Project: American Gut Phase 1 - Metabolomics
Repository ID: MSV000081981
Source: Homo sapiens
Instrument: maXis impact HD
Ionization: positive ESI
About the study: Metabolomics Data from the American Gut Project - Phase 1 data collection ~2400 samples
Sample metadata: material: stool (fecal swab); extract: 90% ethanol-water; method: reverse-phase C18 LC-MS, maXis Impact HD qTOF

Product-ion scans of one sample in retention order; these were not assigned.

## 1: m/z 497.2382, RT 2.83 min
+++, 50-100% | 495.240
+, 0-15% | 437.235 438.237 497.239

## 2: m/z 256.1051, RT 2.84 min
+++, 50-100% | 256.106
++, 15-50% | 147.034 161.065 183.075 227.102 233.064
+, 0-15% | 111.118 125.022 132.026 134.029 138.035 139.048 140.035 146.042 155.044 160.043 168.041 169.055 174.068 181.060 203.077 204.072 205.003 205.090 216.147 223.026 226.080 239.146

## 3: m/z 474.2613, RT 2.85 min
+++, 50-100% | 459.279
++, 15-50% | 89.058 133.084 177.109
+, 0-15% | 87.042 90.061 103.038 131.068 134.087 147.061 175.093 178.112 191.090 221.136 222.141 235.116 265.163 283.173 309.192 327.200 353.215 371.226 415.252 429.234 441.268 460.282 474.259

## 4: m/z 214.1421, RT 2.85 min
+++, 50-100% | 126.090 214.142
++, 15-50% | 83.085 196.132
+, 0-15% | 107.085 113.963 127.093 133.068 137.961 179.123 198.872 203.881

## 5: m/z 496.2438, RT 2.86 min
+++, 50-100% | 496.243
++, 15-50% | 437.235 438.241
+, 0-15% | 129.107 151.074 164.068 182.073 189.089 236.129 247.096 283.158 299.182 351.116 389.175 393.194 435.219 439.249 452.979 493.201

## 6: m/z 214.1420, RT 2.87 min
+++, 50-100% | 126.090 214.142
++, 15-50% | 127.095 196.130
+, 0-15% | 83.082 119.091 123.080 126.067 139.074 149.940 172.955 195.136 198.798

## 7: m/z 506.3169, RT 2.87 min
+++, 50-100% | 89.058 133.084 177.110 503.306
++, 15-50% | 221.136 504.308
+, 0-15% | 87.042 90.062 103.037 107.068 131.069 134.088 175.095 178.114 191.090 222.140 265.163 266.166 283.175 309.189 353.214 371.227 415.253 451.213 459.280 487.239 504.270 506.312

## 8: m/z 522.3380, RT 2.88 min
+++, 50-100% | 503.306 520.332
++, 15-50% | 89.058 133.084 177.110 504.309
+, 0-15% | 87.043 90.061 131.068 134.087 175.094 178.112 221.136 265.163 271.128 283.175 309.189 327.199 353.215 371.228 397.242 415.252 459.278 505.311 522.338

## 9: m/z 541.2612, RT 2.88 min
+++, 50-100% | 541.261
+, 0-15% | 244.130 331.116 392.291 409.993 422.201 448.211 479.756 497.231 524.313 538.289 539.178 539.266

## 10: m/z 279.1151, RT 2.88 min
+++, 50-100% | 138.031 147.035 279.115
++, 15-50% | 89.058 160.047 182.059 204.074 205.014 205.074 249.036 257.103
+, 0-15% | 86.084 90.944 120.079 137.033 159.048 159.107 160.984 161.211 178.997 204.001 223.031 225.091 226.086 227.091 228.076 231.038 277.076

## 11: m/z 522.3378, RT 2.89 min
+++, 50-100% | 503.306 520.332
++, 15-50% | 89.058 133.084 177.110 504.309
+, 0-15% | 87.042 90.062 131.069 134.087 175.094 178.114 221.136 265.163 271.129 283.173 309.189 327.200 353.215 371.228 397.243 415.252 459.279 505.311 522.338

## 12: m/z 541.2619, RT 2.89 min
+++, 50-100% | 539.268 541.262
+, 0-15% | 481.263 482.263 483.271 539.157

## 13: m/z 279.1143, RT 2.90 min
+++, 50-100% | 279.117
++, 15-50% | 116.961 138.031 147.036 160.045 182.060 204.071 205.013 249.040 257.107
+, 0-15% | 125.025 133.084 134.029 138.012 139.035 140.032 148.032 161.028 173.998 176.986 203.082 221.015 222.014 226.084 227.104 229.040 233.062 248.033

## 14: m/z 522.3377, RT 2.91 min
+++, 50-100% | 133.084 503.306 520.333
++, 15-50% | 89.058 177.110 504.310
+, 0-15% | 87.042 90.062 131.069 134.088 175.095 178.113 221.136 265.163 271.130 283.174 309.189 327.200 353.216 371.227 397.241 415.252 459.280 505.311 522.338

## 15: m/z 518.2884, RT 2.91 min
+++, 50-100% | 503.306
++, 15-50% | 89.058 133.084 177.110 504.309
+, 0-15% | 87.042 90.062 103.037 131.068 134.087 147.063 175.095 178.113 221.137 235.117 265.162 283.173 309.188 327.200 353.213 397.244 415.253 459.281

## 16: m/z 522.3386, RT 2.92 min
+++, 50-100% | 503.306 520.332
++, 15-50% | 89.058 133.084 177.110 504.309
+, 0-15% | 87.042 90.062 131.069 134.087 175.096 178.114 221.136 265.162 283.173 309.190 327.200 353.215 371.227 397.237 415.251 459.280 505.311 522.336

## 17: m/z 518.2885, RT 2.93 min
+++, 50-100% | 503.306
++, 15-50% | 89.058 133.084 177.110
+, 0-15% | 87.042 103.037 131.069 134.088 147.063 175.094 178.113 191.090 221.136 235.114 265.163 279.140 283.175 309.188 327.197 353.215 371.226 397.244 415.254 459.284 504.309 518.289

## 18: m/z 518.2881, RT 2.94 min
+++, 50-100% | 503.306
++, 15-50% | 89.058 133.084 177.110 504.310
+, 0-15% | 87.043 90.060 103.037 131.071 134.088 147.063 175.093 178.112 191.087 207.123 219.122 221.136 235.117 265.162 279.144 283.174 309.192 353.217 371.226 397.246 415.253 459.282 518.286

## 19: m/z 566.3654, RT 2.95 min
+++, 50-100% | 547.332 564.359
++, 15-50% | 89.058 133.084 548.335
+, 0-15% | 87.043 90.062 131.068 134.088 175.095 177.110 178.113 221.136 265.163 293.143 309.189 353.215 397.243 459.278 503.305 549.338 566.364

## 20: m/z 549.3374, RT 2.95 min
+++, 50-100% | 89.058 133.084 177.110 547.332
++, 15-50% | 221.137
+, 0-15% | 87.043 90.061 103.037 131.069 134.088 175.095 178.114 219.121 222.140 265.164 283.172 309.189 327.200 353.216 371.225 397.242 415.256 441.269 459.276 503.306 504.309 531.267 549.337

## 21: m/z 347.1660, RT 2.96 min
+++, 50-100% | 347.166
+, 0-15% | 99.031 120.082 135.085 148.032 157.100 186.168 211.058 213.160 215.068 215.126 252.915 254.030 255.192 261.084 271.162 272.976 293.137 304.125 312.121 319.131 320.143 325.065 328.141 331.120 335.134 339.146 345.231

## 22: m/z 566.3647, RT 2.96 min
+++, 50-100% | 547.332 564.359
++, 15-50% | 89.058 133.084 548.334
+, 0-15% | 87.042 90.061 131.069 134.087 175.095 177.110 178.114 221.136 265.162 293.142 309.189 353.215 397.243 459.279 503.307 549.337 566.366

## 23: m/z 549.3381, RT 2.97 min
+++, 50-100% | 89.058 133.084 177.110 547.332
++, 15-50% | 221.136
+, 0-15% | 87.042 90.061 117.089 131.068 134.087 175.094 178.113 219.121 222.139 265.162 266.167 283.173 309.189 327.200 353.215 371.226 397.242 415.252 441.269 459.279 503.305 504.311 549.337

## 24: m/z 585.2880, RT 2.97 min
+++, 50-100% | 585.288
+, 0-15% | 261.098 310.384 324.369 525.286 583.290

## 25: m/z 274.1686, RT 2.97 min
+++, 50-100% | 89.058 133.084
++, 15-50% | 80.052 102.066 124.080 155.097 177.107
+, 0-15% | 83.009 87.042 90.064 91.064 113.113 120.080 123.119 127.076 134.145 140.103 146.092 159.095 177.065 190.110 191.122 195.117 199.120 212.012 239.150 261.058 265.166

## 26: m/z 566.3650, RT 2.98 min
+++, 50-100% | 547.332 564.359
++, 15-50% | 89.058 133.084 548.335
+, 0-15% | 87.042 90.061 131.069 134.088 175.095 177.110 178.113 221.136 265.163 293.142 309.188 353.216 397.240 503.304 549.338 566.364

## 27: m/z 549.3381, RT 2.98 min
+++, 50-100% | 89.058 133.084 177.110 547.332
++, 15-50% | 221.137
+, 0-15% | 87.042 90.061 117.089 131.068 134.087 135.092 175.095 178.114 219.121 222.140 265.163 283.172 309.189 327.200 353.215 371.226 397.243 415.252 441.267 459.280 503.306 504.308 549.338

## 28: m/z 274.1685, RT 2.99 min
+++, 50-100% | 89.057 133.084
++, 15-50% | 80.053 102.065 124.077 146.093 155.095 177.109
+, 0-15% | 82.024 87.041 88.045 90.062 107.071 110.968 111.072 117.091 121.102 134.089 155.072 168.102 178.095 178.114 219.118 221.136 237.172 268.018 272.257 274.166

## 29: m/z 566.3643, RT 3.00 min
+++, 50-100% | 547.332 564.359
++, 15-50% | 89.058 133.084 548.336
+, 0-15% | 87.042 90.061 131.068 134.088 175.095 177.110 178.113 221.137 265.163 309.187 353.216 503.306 549.338 566.365

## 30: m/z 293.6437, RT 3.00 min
+++, 50-100% | 271.129
++, 15-50% | 144.075 161.062 163.031 174.069 183.077 189.042 196.086 205.088 207.052 233.069 251.077 277.096
+, 0-15% | 89.057 112.919 114.101 133.087 139.047 145.019 177.109 199.247 218.098 225.068 227.102 235.072 241.192 249.118 256.000
